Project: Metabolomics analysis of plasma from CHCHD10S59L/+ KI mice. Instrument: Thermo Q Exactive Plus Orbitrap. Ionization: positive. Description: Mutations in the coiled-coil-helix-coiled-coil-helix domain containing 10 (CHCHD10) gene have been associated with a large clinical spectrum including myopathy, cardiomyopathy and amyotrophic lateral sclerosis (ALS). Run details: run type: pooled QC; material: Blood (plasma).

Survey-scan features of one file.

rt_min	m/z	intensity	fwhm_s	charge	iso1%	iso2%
2.98	111.045	4.9e5	5	-	-	-
2.98	198.058	4.4e5	3	-	-	-
2.98	412.145	6.7e5	13	-	-	-
2.99	115.054	1.3e6	3	1	14	-
2.99	407.201	1.2e6	14	-	-	-
2.99	371.229	6.3e5	8	-	-	-
2.99	445.217	4.7e5	7	-	-	-
2.99	549.418	3.6e5	5	-	-	-
2.99	397.256	3.3e5	8	-	-	-
2.99	165.047	7.2e5	2	-	-	-
3.00	238.005	1.4e6	3	-	-	-
3.00	430.141	3.3e5	4	-	-	-
3.00	118.087	2.8e6	42	-	-	-
3.00	61.041	2.1e6	3	-	-	-
3.00	240.001	5.0e5	5	-	-	-
3.00	117.074	4.0e5	2	-	-	-
3.00	335.180	3.8e5	14	-	-	-
3.01	335.170	6.5e5	20	-	-	-
3.01	242.084	4.5e5	4	-	-	-
3.01	115.054	1.1e6	1	-	-	-
3.01	385.159	5.0e5	4	-	-	-
3.01	237.812	4.3e5	2	-	-	-
3.01	59.773	3.5e5	11	-	-	-
3.01	377.191	3.4e5	7	-	-	-
3.02	223.072	5.5e5	5	-	-	-
3.02	238.196	2.4e6	9	-	-	-
3.02	415.170	1.7e6	7	-	-	-
3.02	279.117	9.0e5	17	-	-	-
3.02	240.194	8.0e5	9	-	-	-
3.02	242.086	5.3e5	3	-	-	-
3.02	116.062	1.1e6	7	-	-	-
3.02	179.026	4.6e5	5	-	-	-
3.02	99.000	3.8e5	5	-	-	-
3.02	350.155	3.4e5	4	-	-	-
3.03	238.389	5.1e5	7	-	-	-
3.03	410.212	5.3e5	7	-	-	-
3.04	95.086	5.2e5	14	-	-	-
3.04	114.067	3.9e5	19	-	-	-
3.04	137.096	7.0e5	5	-	-	-
3.04	215.154	3.4e5	2	-	-	-
3.05	571.430	3.7e5	2	-	-	-
3.05	156.102	6.8e5	13	-	-	-
3.05	143.086	4.8e5	2	-	-	-
3.05	104.071	4.6e5	8	-	-	-
3.05	238.021	4.3e5	2	-	-	-
3.05	119.086	4.2e5	2	-	-	-
3.05	100.076	4.0e5	5	-	-	-
3.05	59.277	3.8e5	15	-	-	-
3.05	373.159	3.7e5	6	-	-	-
3.06	274.188	2.1e6	10	-	-	-
3.06	128.062	9.2e5	7	-	-	-
3.06	477.243	7.5e5	21	-	-	-
3.06	137.015	4.5e5	5	-	-	-
3.06	391.285	4.3e5	3	-	-	-
3.06	139.076	4.0e5	2	-	-	-
3.06	120.102	3.8e5	43	-	-	-
3.06	166.042	2.3e6	16	-	-	-
3.06	576.509	4.8e5	3	-	-	-
3.06	416.173	4.3e5	7	-	-	-
3.06	206.045	3.8e5	4	-	-	-
3.06	163.031	2.6e6	16	-	-	-
3.07	202.108	1.3e6	8	-	-	-
3.07	228.269	1.3e6	20	-	-	-
3.07	153.028	1.0e6	12	-	-	-
3.07	740.522	7.7e5	3	-	-	-
3.07	67.055	6.6e5	3	-	-	-
3.07	211.047	4.9e5	3	-	-	-
3.07	174.057	3.8e5	2	-	-	-
3.07	144.094	3.5e5	5	-	-	-
3.07	445.217	3.4e5	3	-	-	-
3.07	321.164	4.5e5	12	-	-	-
3.08	575.505	6.5e5	8	-	-	-
3.08	336.147	4.8e5	10	-	-	-
3.08	353.208	5.5e5	3	-	-	-
3.08	363.175	5.0e5	2	-	-	-
3.08	141.070	5.0e5	10	-	-	-
3.08	102.056	5.0e5	2	-	-	-
3.08	239.200	4.5e5	8	-	-	-
3.09	152.035	3.6e5	2	-	-	-
3.09	152.026	2.6e6	14	-	-	-
3.09	86.061	1.5e6	8	-	-	-
3.09	155.126	8.2e5	11	-	-	-
3.09	312.144	6.9e5	9	-	-	-
3.09	237.092	5.9e5	6	-	-	-
3.09	740.577	4.4e5	2	-	-	-
3.10	321.144	1.2e6	14	-	-	-
3.10	84.045	7.2e5	3	-	-	-
3.10	389.154	7.2e5	7	-	-	-
3.10	223.989	5.4e5	4	-	-	-
3.10	59.774	4.6e5	13	-	-	-
3.10	238.579	4.5e5	15	-	-	-
3.10	73.029	3.7e5	4	-	-	-
3.10	130.050	2.7e6	3	-	-	-
3.10	296.170	2.3e6	8	-	-	-
3.10	180.066	1.9e6	15	-	-	-
3.10	165.047	1.2e6	14	-	-	-
3.10	213.160	9.9e5	9	-	-	-
3.10	141.010	9.9e5	10	-	-	-
3.10	361.159	9.6e5	13	-	-	-
3.10	154.024	8.9e5	11	-	-	-
3.10	237.625	3.5e5	7	-	-	-
3.11	194.118	9.4e5	6	-	-	-
3.11	237.810	5.2e5	7	-	-	-
3.11	331.187	4.7e5	2	-	-	-
3.11	149.015	3.7e5	3	-	-	-
3.11	151.031	2.1e6	5	-	-	-
3.11	348.147	9.0e5	9	-	-	-
3.11	180.102	5.3e5	8	-	-	-
3.11	164.035	4.0e5	9	-	-	-
3.11	210.058	1.7e6	16	-	-	-
3.11	242.139	5.5e5	4	-	-	-
3.11	167.044	5.0e5	6	-	-	-
3.11	430.142	3.9e5	3	-	-	-
3.12	153.070	5.1e5	9	-	-	-
3.12	99.000	4.1e5	5	-	-	-
3.12	238.003	2.7e6	9	1	16	-
3.12	342.141	2.0e6	5	-	-	-
3.12	335.143	1.9e6	17	-	-	-
3.12	154.078	5.5e5	8	-	-	-
3.12	124.087	4.4e5	2	-	-	-
3.13	214.119	5.6e5	5	-	-	-
3.13	331.148	4.8e5	7	-	-	-
3.13	143.007	3.4e5	4	-	-	-
3.13	165.011	2.0e6	12	-	-	-
3.13	223.090	6.6e5	14	-	-	-
3.13	167.008	6.3e5	10	-	-	-
3.14	150.059	1.1e6	5	-	-	-
3.14	239.998	9.6e5	9	-	-	-
3.14	168.039	9.2e5	12	-	-	-
3.14	350.155	4.1e5	3	-	-	-
3.14	132.066	3.8e5	9	-	-	-
3.14	416.174	3.4e5	2	-	-	-
3.14	67.055	6.1e5	3	-	-	-
3.14	119.086	4.0e5	3	-	-	-
3.15	61.041	2.1e6	2	-	-	-
3.15	191.044	8.0e5	13	-	-	-
3.15	129.070	7.9e5	11	-	-	-
3.15	430.189	5.8e5	7	-	-	-
3.15	562.306	4.2e5	1	-	-	-
3.15	89.039	4.0e5	3	-	-	-
3.15	104.071	3.8e5	6	-	-	-
3.15	189.047	1.9e6	15	-	-	-
3.15	128.062	1.1e6	6	-	-	-
3.15	312.120	4.2e5	3	-	-	-
3.15	377.154	3.8e5	2	-	-	-
3.15	165.028	1.2e6	7	-	-	-
3.15	391.206	7.8e5	17	-	-	-
3.15	182.063	6.9e5	11	-	-	-
3.15	321.154	5.9e5	10	-	-	-
3.15	278.141	5.9e5	2	-	-	-
3.15	238.390	5.6e5	4	-	-	-
3.15	215.085	3.6e5	8	-	-	-
3.16	197.129	1.2e6	11	-	-	-
3.17	118.087	2.7e6	3	-	-	-
3.17	429.186	1.5e6	18	-	-	-
3.17	114.056	4.0e5	31	-	-	-
3.17	375.175	3.8e5	3	-	-	-
3.18	231.134	1.1e6	4	-	-	-
3.18	237.810	5.1e5	3	-	-	-
3.18	124.087	5.4e5	3	-	-	-
3.19	204.087	4.2e5	5	-	-	-
3.19	61.041	2.0e6	3	-	-	-
3.19	72.045	3.8e5	5	-	-	-
3.19	115.054	1.0e6	3	-	-	-
3.20	238.024	4.7e5	3	-	-	-
3.20	238.390	3.8e5	4	-	-	-
3.21	144.066	1.7e6	2	-	-	-
3.21	363.175	7.2e5	14	-	-	-
3.21	149.024	6.9e5	37	-	-	-
3.21	325.249	6.5e5	2	-	-	-
3.21	239.997	5.5e5	5	-	-	-
3.21	344.182	5.2e5	7	-	-	-
3.21	430.254	3.8e5	7	-	-	-
3.21	223.052	3.7e5	4	-	-	-
3.22	122.097	2.8e6	2	-	-	-
3.22	100.076	5.2e5	5	-	-	-
3.22	461.212	4.4e5	6	-	-	-
3.22	118.087	2.8e6	4	-	-	-
3.22	187.087	5.5e5	12	-	-	-
3.22	149.108	4.5e5	10	-	-	-
3.22	327.009	3.6e5	5	-	-	-
3.23	224.114	3.7e5	6	-	-	-
3.23	238.001	1.5e6	5	-	-	-
3.23	263.122	1.1e6	12	-	-	-
3.23	405.186	1.0e6	11	-	-	-
3.23	368.275	7.1e5	11	-	-	-
3.23	451.166	4.4e5	6	-	-	-
3.23	237.810	4.0e5	3	-	-	-
3.23	226.081	3.6e5	1	-	-	-
3.23	416.174	3.6e5	6	-	-	-
3.23	111.092	3.8e5	3	-	-	-
3.23	389.154	3.6e5	4	-	-	-
3.24	112.051	7.8e5	2	-	-	-
3.24	139.123	4.3e5	46	-	-	-
3.24	74.097	1.7e6	2	-	-	-
3.24	435.396	7.6e5	6	-	-	-
3.24	238.200	5.4e5	4	-	-	-
3.24	416.238	3.6e5	5	-	-	-
3.25	360.147	1.5e6	12	-	-	-
3.25	432.269	1.0e6	9	-	-	-
3.25	200.238	4.6e5	5	-	-	-
3.25	115.054	4.4e5	2	-	-	-
3.25	385.282	3.7e5	7	-	-	-
3.25	364.122	3.3e5	3	-	-	-
3.25	361.140	3.3e5	11	-	-	-
3.26	61.041	1.8e6	29	-	-	-
3.27	414.133	1.1e6	30	-	-	-
3.27	227.176	5.4e5	11	-	-	-
3.27	433.273	3.7e5	5	-	-	-
3.27	83.061	1.4e6	5	-	-	-
3.27	151.116	8.7e5	180	-	-	-
3.27	304.121	8.5e5	24	-	-	-
3.27	226.144	7.1e5	28	-	-	-
3.27	223.989	3.7e5	35	-	-	-
3.28	120.066	1.0e6	9	-	-	-
3.28	205.134	9.6e5	12	1	15	-
3.28	309.255	6.8e5	16	-	-	-
3.28	254.095	6.8e5	9	-	-	-
3.28	114.092	6.5e5	27	-	-	-
3.28	402.114	5.6e5	28	1	30	-
3.28	323.234	4.3e5	30	-	-	-
3.29	144.081	4.1e5	13	-	-	-
3.29	230.176	3.7e5	9	-	-	-
3.30	312.202	4.1e5	11	-	-	-
3.30	256.074	8.0e5	9	1	15	-
3.30	416.129	4.5e5	29	-	-	-
3.31	224.084	8.1e5	28	-	-	-
3.31	245.096	8.2e5	8	1	17	-
3.31	266.076	3.4e5	9	-	-	-
3.34	174.077	1.3e6	6	1	10	-
3.34	400.117	2.0e6	28	-	-	-
3.34	285.291	3.9e5	15	-	-	-
3.36	424.282	3.5e5	6	1	28	-
3.37	83.061	1.5e6	27	-	-	-
3.39	391.170	1.6e6	14	1	23	3
3.40	113.054	8.7e5	8	-	-	-
3.41	471.185	2.5e6	4	1	21	-
3.41	242.095	1.8e6	14	-	-	-
3.41	351.138	5.6e5	18	-	-	-
3.41	401.121	4.3e5	27	-	-	-
3.42	265.130	5.1e5	10	1	15	-
3.43	455.190	2.4e6	8	1	22	5
3.43	432.282	1.8e6	10	1	20	4
3.43	228.098	1.0e6	11	-	-	-
3.46	105.071	7.3e5	15	1	11	-
3.46	195.077	4.2e5	4	-	-	-
3.50	238.064	5.0e5	9	1	18	38
3.51	140.107	7.8e5	11	-	-	-
3.51	419.165	3.5e5	17	1	24	-
3.53	200.140	2.0e6	11	-	-	-
3.54	253.192	8.0e5	14	-	-	-
3.54	191.107	4.4e5	28	1	17	-
3.54	157.134	1.5e6	11	-	-	-
3.54	334.250	4.0e5	14	1	25	-
3.54	339.142	3.4e5	4	-	-	-
3.55	138.092	7.1e5	11	-	-	-
3.56	298.187	7.4e5	5	1	14	-
3.57	342.141	2.1e6	1	1	14	-
3.57	170.118	8.4e5	15	1	11	-
3.57	319.148	6.0e5	1	-	-	-
3.57	242.076	4.2e5	1	-	-	-
3.57	364.122	4.1e5	1	-	-	-
3.57	270.156	3.3e5	4	-	-	-
3.57	253.129	7.8e5	5	1	11	-
3.57	130.066	4.7e5	14	-	-	-
3.58	389.154	4.3e5	15	-	-	-
3.58	308.132	3.7e5	14	-	-	-
3.61	228.135	3.7e5	6	-	-	-
3.61	307.129	2.1e6	13	-	-	-
3.61	126.067	2.6e6	10	-	-	-
3.61	300.193	5.3e5	5	1	16	-
3.62	72.082	4.6e5	31	-	-	-
3.63	70.066	4.7e5	32	-	-	-
3.63	177.103	6.6e5	9	-	-	-
3.63	174.055	4.7e5	29	1	13	-
3.65	235.108	3.4e5	6	-	-	-
3.65	330.167	1.6e6	5	1	17	-
3.65	375.225	6.4e5	5	1	19	-
3.65	88.113	4.3e5	13	-	-	-
3.67	161.079	5.4e5	8	-	-	-
3.68	243.135	4.9e5	5	-	-	-
3.68	114.092	5.9e5	2	-	-	-
3.69	242.114	5.1e5	9	1	18	-
3.70	205.098	3.6e5	12	-	-	-
3.71	378.158	4.8e5	15	-	-	-
3.71	355.174	4.6e5	6	-	-	-
3.71	363.138	3.6e5	8	1	24	-
3.73	114.092	5.5e5	4	-	-	-
3.74	61.041	1.6e6	130	-	-	-
3.74	341.235	5.1e5	11	1	13	-
3.75	201.984	1.1e6	11	1	7	12
3.75	273.106	2.6e6	14	-	-	-
3.75	115.064	2.4e6	9	-	-	-
3.75	377.154	2.1e6	16	-	-	-
3.76	405.149	5.6e5	10	-	-	-
3.76	86.072	4.5e5	3	-	-	-
3.77	462.243	6.8e5	20	-	-	-
3.78	86.072	4.0e5	5	-	-	-
3.78	114.036	4.9e5	3	-	-	-
3.78	274.110	4.7e5	12	-	-	-
3.78	114.092	5.9e5	2	-	-	-
3.79	152.107	7.5e5	7	1	14	-
3.79	114.099	5.5e5	3	-	-	-
3.80	155.155	1.6e6	11	-	-	-
3.80	447.197	3.9e5	14	1	28	-
3.80	177.047	3.8e5	12	-	-	-
3.80	217.080	3.7e5	9	-	-	-
3.81	448.265	5.5e5	14	-	-	-
3.82	205.042	3.7e5	12	-	-	-
3.83	114.034	3.6e5	4	-	-	-
3.84	342.141	6.1e5	1	-	-	-
3.85	311.197	1.7e6	8	1	18	-
3.85	83.061	1.1e6	3	-	-	-
3.88	477.255	4.1e5	19	-	-	-
3.89	448.244	1.1e6	18	-	-	-
3.90	96.045	3.3e5	8	-	-	-
3.90	217.119	2.1e6	5	1	11	-
3.90	365.107	7.5e5	8	-	-	-
3.91	476.308	1.3e6	11	1	21	-
3.92	232.130	3.6e5	5	-	-	-
3.94	449.246	3.9e5	14	-	-	-
3.95	353.208	7.4e5	7	-	-	-
3.96	154.123	4.6e5	22	-	-	-
3.97	338.088	3.7e5	7	-	-	-
3.98	342.141	6.2e5	2	-	-	-
3.98	448.256	4.5e5	19	-	-	-
4.00	214.156	7.5e5	23	-	-	-
4.00	173.093	4.7e5	5	-	-	-
4.02	203.103	4.8e5	7	-	-	-
4.03	404.238	7.4e5	21	-	-	-
4.05	402.214	2.2e6	5	1	20	3
4.05	184.064	1.6e6	7	1	6	4
4.05	240.179	7.7e5	11	-	-	-
4.10	258.171	2.6e6	8	1	15	-
4.10	175.072	5.7e5	6	-	-	-
4.10	158.045	4.4e5	6	-	-	-
4.11	160.061	3.8e5	8	-	-	-
4.13	435.252	8.8e5	21	-	-	-
4.15	271.202	3.6e5	29	-	-	-
4.19	219.098	7.8e5	5	-	-	-
4.19	276.099	5.1e5	9	1	18	-
4.22	83.061	1.4e6	45	1	6	-
4.22	248.223	6.0e5	11	-	-	-
4.23	190.091	5.6e5	6	-	-	-
4.23	323.234	4.6e5	23	1	26	-
4.23	172.061	1.5e6	6	1	9	-
4.24	171.077	4.4e5	6	-	-	-
4.25	130.050	2.5e6	7	-	-	-
4.25	84.045	6.4e5	8	-	-	-
4.26	234.145	3.4e5	6	-	-	-
4.27	211.069	1.0e6	6	1	11	-
4.27	86.061	6.5e5	29	-	-	-
4.28	321.218	7.3e5	7	-	-	-
4.29	418.158	5.0e5	13	-	-	-
4.29	243.171	9.6e5	22	1	14	-
4.29	342.141	8.1e5	4	1	15	-
4.29	214.119	4.0e5	6	-	-	-
4.29	430.128	5.3e5	8	1	22	-
4.30	252.079	5.5e5	9	1	19	-
4.32	197.054	6.8e5	7	-	-	-
4.33	229.228	8.7e5	18	1	16	-
4.33	338.170	7.7e5	5	1	19	-
4.33	158.045	3.4e5	9	-	-	-
4.34	316.188	2.6e6	7	1	17	2
4.34	175.072	9.2e5	11	1	7	-
4.34	301.294	4.3e5	18	-	-	-
4.37	300.291	2.1e6	19	-	-	-
4.40	323.165	4.8e5	11	1	16	-
4.40	348.266	5.5e5	10	-	-	-
4.41	342.141	6.3e5	2	-	-	-
4.48	70.066	6.0e5	53	-	-	-
4.49	420.233	1.8e6	19	-	-	-
4.51	72.082	6.6e5	46	-	-	-
4.54	421.236	4.8e5	18	-	-	-
4.54	454.390	4.0e5	9	1	28	-
4.59	60.057	8.7e5	6	-	-	-
4.60	520.334	8.4e5	11	1	24	-
4.60	448.343	6.4e5	10	1	32	-
4.63	127.026	2.9e6	10	-	-	-
4.64	501.067	1.8e6	11	-	-	-
4.64	127.022	1.1e6	10	-	-	-
4.64	376.052	8.8e5	11	1	8	-
4.64	628.079	3.4e5	11	-	-	-
4.64	142.087	3.4e5	8	-	-	-
4.65	626.083	1.4e6	11	-	-	-
4.65	751.099	7.6e5	11	1	37	-
4.66	127.019	4.8e5	9	-	-	-
4.66	273.262	6.0e5	15	-	-	-
4.66	160.108	4.8e5	6	-	-	-
4.67	83.061	1.3e6	3	1	8	-
4.67	127.039	5.9e5	7	-	-	-
4.67	167.049	2.0e6	11	-	-	-
4.67	74.072	4.6e5	1	-	-	-
4.67	303.072	1.1e6	6	1	16	-
4.68	446.249	4.7e5	14	1	26	-
4.69	168.044	3.8e5	10	-	-	-
4.69	428.375	1.9e6	9	1	30	-
4.69	72.082	5.7e5	2	-	-	-
4.72	342.141	7.4e5	7	-	-	-
4.73	60.045	4.0e5	1	-	-	-
